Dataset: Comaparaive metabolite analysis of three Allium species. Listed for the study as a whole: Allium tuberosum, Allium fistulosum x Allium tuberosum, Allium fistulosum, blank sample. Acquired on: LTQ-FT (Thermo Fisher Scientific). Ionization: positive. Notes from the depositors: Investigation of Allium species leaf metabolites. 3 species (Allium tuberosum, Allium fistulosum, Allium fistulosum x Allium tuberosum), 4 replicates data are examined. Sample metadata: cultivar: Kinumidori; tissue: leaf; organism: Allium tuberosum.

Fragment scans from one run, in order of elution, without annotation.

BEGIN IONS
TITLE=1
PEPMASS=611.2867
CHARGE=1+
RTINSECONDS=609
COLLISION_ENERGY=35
579.346 10
578.288 32
450.266 27
449.265 100
448.229 46
437.158 13
399.338 19
398.294 98
397.279 42
195.116 13
END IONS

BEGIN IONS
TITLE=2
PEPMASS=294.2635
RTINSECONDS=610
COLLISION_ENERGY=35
275.963 4
249.075 100
248.085 4
END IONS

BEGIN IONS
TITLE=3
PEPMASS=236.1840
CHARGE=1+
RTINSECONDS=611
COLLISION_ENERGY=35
221.015 4
218.068 4
190.051 6
180.093 7
166.075 100
151.153 9
END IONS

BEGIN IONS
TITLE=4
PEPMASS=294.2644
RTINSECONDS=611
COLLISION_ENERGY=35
276.114 8
250.001 4
249.028 100
248.086 10
218.881 4
END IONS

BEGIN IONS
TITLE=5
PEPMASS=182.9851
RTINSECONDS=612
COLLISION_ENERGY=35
165.005 6
141.940 100
END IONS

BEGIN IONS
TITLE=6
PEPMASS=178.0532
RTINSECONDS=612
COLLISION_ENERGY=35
160.038 41
114.073 5
88.041 100
END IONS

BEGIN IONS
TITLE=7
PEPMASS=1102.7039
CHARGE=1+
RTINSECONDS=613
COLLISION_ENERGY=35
1084.624 40
1044.414 32
989.866 8
892.548 9
666.362 100
665.286 74
648.356 25
647.305 24
486.109 17
485.322 10
END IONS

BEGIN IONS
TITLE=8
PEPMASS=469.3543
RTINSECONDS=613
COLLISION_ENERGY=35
453.053 12
450.929 100
433.028 12
425.172 14
422.889 34
409.117 25
406.813 12
349.143 12
335.086 31
322.972 58
END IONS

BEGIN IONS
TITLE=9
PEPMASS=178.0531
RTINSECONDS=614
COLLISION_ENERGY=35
160.056 100
132.059 5
114.102 10
END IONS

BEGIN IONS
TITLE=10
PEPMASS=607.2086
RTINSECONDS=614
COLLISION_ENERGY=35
396.286 10
395.239 100
363.260 9
END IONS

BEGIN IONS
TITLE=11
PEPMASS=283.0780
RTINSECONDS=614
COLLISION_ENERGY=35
267.041 4
266.035 8
265.170 4
237.131 11
194.086 55
162.055 100
152.092 4
145.106 15
120.116 5
END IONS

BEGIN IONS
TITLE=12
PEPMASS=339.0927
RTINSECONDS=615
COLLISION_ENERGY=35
322.293 4
320.981 25
303.132 4
294.744 6
293.045 100
277.084 4
249.100 5
202.994 6
201.986 3
END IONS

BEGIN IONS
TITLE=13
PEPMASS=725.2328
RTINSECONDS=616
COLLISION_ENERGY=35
708.333 82
707.224 100
655.790 100
622.478 43
571.466 43
520.969 88
396.450 35
385.383 35
296.935 64
279.914 43
END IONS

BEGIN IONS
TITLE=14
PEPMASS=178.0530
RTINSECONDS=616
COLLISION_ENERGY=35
160.138 77
132.011 4
114.068 7
88.011 100
END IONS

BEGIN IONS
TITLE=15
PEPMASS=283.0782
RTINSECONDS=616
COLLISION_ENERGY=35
267.056 14
266.011 7
265.169 13
236.996 12
193.993 46
162.056 100
152.095 5
150.115 4
145.111 13
116.156 13
END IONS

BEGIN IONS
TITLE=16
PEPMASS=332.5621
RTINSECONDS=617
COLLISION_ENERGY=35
323.664 4
317.128 4
315.112 4
314.098 27
289.114 3
287.976 4
286.010 5
170.141 100
152.141 37
134.144 6
END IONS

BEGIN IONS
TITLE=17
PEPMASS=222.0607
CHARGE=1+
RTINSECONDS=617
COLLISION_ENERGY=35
204.932 18
203.988 10
186.815 100
169.042 10
152.165 3
113.092 8
END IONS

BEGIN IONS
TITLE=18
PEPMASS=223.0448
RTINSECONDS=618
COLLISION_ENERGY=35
208.975 10
207.084 100
205.996 5
205.176 6
195.105 4
187.913 30
187.228 8
152.114 8
END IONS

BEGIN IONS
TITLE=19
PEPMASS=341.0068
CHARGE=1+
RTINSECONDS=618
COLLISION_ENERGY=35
325.998 9
324.937 100
323.351 8
312.880 8
300.022 99
297.043 21
295.033 56
269.048 9
266.826 7
178.111 33
END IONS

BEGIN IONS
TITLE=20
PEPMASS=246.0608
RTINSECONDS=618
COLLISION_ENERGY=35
243.308 13
228.210 88
222.963 15
218.072 39
217.066 35
210.254 24
204.987 63
204.059 100
200.146 35
182.040 14
END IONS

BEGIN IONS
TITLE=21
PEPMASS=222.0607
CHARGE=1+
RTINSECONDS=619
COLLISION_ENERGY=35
204.882 14
204.073 17
187.030 100
169.131 11
113.147 9
END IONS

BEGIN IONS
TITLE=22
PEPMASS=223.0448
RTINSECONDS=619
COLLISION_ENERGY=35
209.109 10
207.056 100
206.011 4
205.226 4
195.039 3
188.006 22
187.054 6
152.101 8
END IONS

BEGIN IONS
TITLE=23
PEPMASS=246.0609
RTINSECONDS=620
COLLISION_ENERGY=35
227.965 65
218.183 23
217.189 19
213.248 9
205.002 30
203.929 100
202.031 18
200.157 44
199.246 10
183.917 10
END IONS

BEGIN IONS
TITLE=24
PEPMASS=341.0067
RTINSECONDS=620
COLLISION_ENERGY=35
324.987 55
323.007 20
322.094 6
317.860 6
299.880 100
296.872 8
295.040 31
277.202 5
239.951 5
177.900 6
END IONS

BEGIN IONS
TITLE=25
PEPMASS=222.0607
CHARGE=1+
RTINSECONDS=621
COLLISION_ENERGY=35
204.979 12
204.191 15
186.845 100
169.092 9
152.161 3
113.029 10
END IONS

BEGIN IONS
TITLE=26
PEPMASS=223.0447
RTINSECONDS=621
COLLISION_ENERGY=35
209.002 9
207.064 100
205.018 3
195.019 5
188.040 13
187.129 5
152.084 7
END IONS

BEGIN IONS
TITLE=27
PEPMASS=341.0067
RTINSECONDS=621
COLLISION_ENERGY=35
325.996 7
325.020 100
323.155 18
322.115 11
309.023 5
299.928 57
299.306 15
297.183 8
295.003 33
284.253 5
END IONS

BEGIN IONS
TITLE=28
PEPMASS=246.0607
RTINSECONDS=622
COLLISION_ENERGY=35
229.082 17
228.030 98
222.955 21
218.137 59
209.954 16
205.122 46
204.158 100
201.773 20
200.077 35
182.126 20
END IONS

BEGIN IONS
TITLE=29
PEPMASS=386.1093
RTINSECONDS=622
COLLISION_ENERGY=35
182.092 100
165.025 17
END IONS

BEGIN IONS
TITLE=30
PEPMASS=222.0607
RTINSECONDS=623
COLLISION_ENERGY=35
204.877 12
204.146 12
186.907 100
169.123 9
152.128 5
113.107 8
END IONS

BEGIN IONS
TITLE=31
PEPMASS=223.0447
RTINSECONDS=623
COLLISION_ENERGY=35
209.021 8
207.008 100
195.106 4
187.911 8
152.094 7
END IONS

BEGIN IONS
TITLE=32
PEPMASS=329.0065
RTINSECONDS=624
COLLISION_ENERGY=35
311.223 18
305.815 17
287.940 100
286.059 18
285.091 30
283.122 17
253.020 59
251.001 30
174.925 8
166.012 6
END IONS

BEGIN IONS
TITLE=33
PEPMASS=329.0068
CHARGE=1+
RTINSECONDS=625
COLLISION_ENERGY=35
311.314 7
305.371 6
287.987 100
286.107 9
284.983 12
283.245 13
253.035 40
250.906 22
177.155 6
174.985 8
END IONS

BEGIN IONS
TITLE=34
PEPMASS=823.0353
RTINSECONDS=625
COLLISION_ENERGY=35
621.801 100
612.094 50
445.011 29
END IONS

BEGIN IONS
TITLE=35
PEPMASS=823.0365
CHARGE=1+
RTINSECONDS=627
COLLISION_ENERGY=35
805.149 23
690.696 41
362.985 100
END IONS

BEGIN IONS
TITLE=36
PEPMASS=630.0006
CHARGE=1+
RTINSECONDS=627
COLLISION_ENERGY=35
437.937 100
419.989 20
END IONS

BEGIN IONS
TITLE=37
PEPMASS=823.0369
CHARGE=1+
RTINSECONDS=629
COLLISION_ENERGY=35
725.179 100
END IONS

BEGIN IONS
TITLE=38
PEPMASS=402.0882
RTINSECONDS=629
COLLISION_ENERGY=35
386.009 81
384.093 78
339.852 92
322.930 32
309.802 65
298.852 22
296.182 100
278.182 39
208.174 80
197.991 26
END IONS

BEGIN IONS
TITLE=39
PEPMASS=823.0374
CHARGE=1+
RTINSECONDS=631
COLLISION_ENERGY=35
583.429 100
579.283 32
409.978 81
401.952 33
END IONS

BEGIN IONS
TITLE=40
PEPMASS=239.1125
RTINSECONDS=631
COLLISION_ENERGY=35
221.040 35
203.008 15
197.942 23
195.115 13
193.016 10
169.000 13
167.117 14
162.979 100
145.070 30
133.040 10
END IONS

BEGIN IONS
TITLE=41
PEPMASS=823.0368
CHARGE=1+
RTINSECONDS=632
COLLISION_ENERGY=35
806.937 74
758.263 99
630.522 100
446.176 74
443.857 78
END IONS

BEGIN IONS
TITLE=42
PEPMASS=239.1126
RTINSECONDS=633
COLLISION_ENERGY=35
221.095 36
216.049 22
202.968 40
198.042 28
195.059 9
193.020 8
163.016 100
145.056 23
133.074 13
122.964 11
END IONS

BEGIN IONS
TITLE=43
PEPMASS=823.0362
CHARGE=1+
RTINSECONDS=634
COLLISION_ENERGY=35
724.612 44
630.806 100
614.908 17
603.487 86
567.553 83
476.857 35
445.279 13
END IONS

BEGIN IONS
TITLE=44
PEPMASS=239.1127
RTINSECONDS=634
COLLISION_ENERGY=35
223.095 11
221.188 45
202.984 16
195.169 8
193.978 15
163.002 100
150.842 8
145.018 29
142.970 8
126.966 6
END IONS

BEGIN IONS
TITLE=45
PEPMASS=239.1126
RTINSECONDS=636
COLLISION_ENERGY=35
223.059 20
221.067 23
211.176 25
202.802 16
198.053 34
195.177 17
194.090 39
185.193 12
163.000 100
145.010 35
END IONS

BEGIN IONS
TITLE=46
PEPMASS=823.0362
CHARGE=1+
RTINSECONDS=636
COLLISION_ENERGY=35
703.586 100
660.706 22
641.674 36
631.340 70
609.169 34
555.083 21
463.976 23
463.247 34
446.092 20
442.131 53
END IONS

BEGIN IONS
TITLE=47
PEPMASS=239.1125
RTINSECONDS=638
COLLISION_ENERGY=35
222.800 53
221.075 100
208.184 17
202.957 34
198.070 62
193.796 25
163.077 100
144.876 20
143.124 23
126.887 19
END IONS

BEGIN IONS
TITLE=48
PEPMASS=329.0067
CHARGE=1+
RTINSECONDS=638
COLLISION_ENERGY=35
311.179 17
305.874 14
293.159 11
287.817 100
286.118 10
285.073 19
283.077 16
252.976 56
251.020 27
187.158 8
END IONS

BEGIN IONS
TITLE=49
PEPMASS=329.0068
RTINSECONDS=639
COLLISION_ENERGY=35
311.184 15
306.016 27
293.109 10
288.030 100
286.164 8
284.990 17
283.149 25
265.332 6
252.981 86
251.006 35
END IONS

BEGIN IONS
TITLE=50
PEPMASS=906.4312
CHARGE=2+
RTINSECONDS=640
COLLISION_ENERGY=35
713.984 20
695.713 48
654.067 36
548.584 29
531.015 100
528.996 34
444.040 57
428.710 18
325.107 19
END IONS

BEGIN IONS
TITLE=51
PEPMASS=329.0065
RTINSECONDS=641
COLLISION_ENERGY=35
311.158 22
305.747 11
293.130 13
287.977 100
286.072 10
285.047 21
283.114 14
252.884 34
250.928 34
187.108 9
END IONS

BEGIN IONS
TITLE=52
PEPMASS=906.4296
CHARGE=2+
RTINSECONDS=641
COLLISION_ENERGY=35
994.589 24
837.636 100
775.480 34
738.793 23
715.002 56
696.937 29
528.988 54
481.259 17
428.956 16
341.101 24
END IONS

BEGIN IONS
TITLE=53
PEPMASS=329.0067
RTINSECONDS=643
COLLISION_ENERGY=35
311.093 41
310.210 9
305.887 24
293.005 14
287.906 100
284.942 30
283.098 26
252.980 69
250.961 30
187.107 17
END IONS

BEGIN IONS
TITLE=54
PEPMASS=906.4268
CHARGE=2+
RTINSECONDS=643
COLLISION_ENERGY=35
808.852 73
696.591 100
355.110 84
END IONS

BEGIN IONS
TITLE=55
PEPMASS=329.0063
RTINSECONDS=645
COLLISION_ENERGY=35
310.958 36
305.812 17
287.963 100
286.063 9
285.011 23
284.019 9
283.071 13
252.998 86
250.952 34
175.028 19
END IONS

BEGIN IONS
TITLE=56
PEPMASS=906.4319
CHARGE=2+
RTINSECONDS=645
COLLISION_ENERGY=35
838.669 82
713.765 100
703.760 33
693.899 32
650.903 22
528.802 32
END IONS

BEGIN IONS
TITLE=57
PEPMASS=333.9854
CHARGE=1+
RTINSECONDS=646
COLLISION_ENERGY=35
316.305 78
315.182 100
292.946 23
292.339 29
290.127 25
287.974 83
287.174 92
261.974 58
257.166 32
201.882 23
END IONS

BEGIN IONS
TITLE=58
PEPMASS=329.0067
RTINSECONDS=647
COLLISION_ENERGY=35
311.140 18
305.765 11
300.944 10
287.885 100
285.964 9
283.097 22
252.909 60
251.060 32
176.864 13
174.906 14
END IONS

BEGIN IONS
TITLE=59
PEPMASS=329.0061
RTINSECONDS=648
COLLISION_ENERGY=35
310.764 38
305.766 14
293.145 12
288.041 100
285.993 17
285.083 25
283.080 24
253.013 71
251.041 31
175.048 23
END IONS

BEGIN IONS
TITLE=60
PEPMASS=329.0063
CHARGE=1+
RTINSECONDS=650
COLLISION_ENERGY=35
311.053 36
310.365 12
305.847 22
293.033 25
287.931 100
285.080 17
282.976 24
252.987 100
251.015 48
175.079 12
END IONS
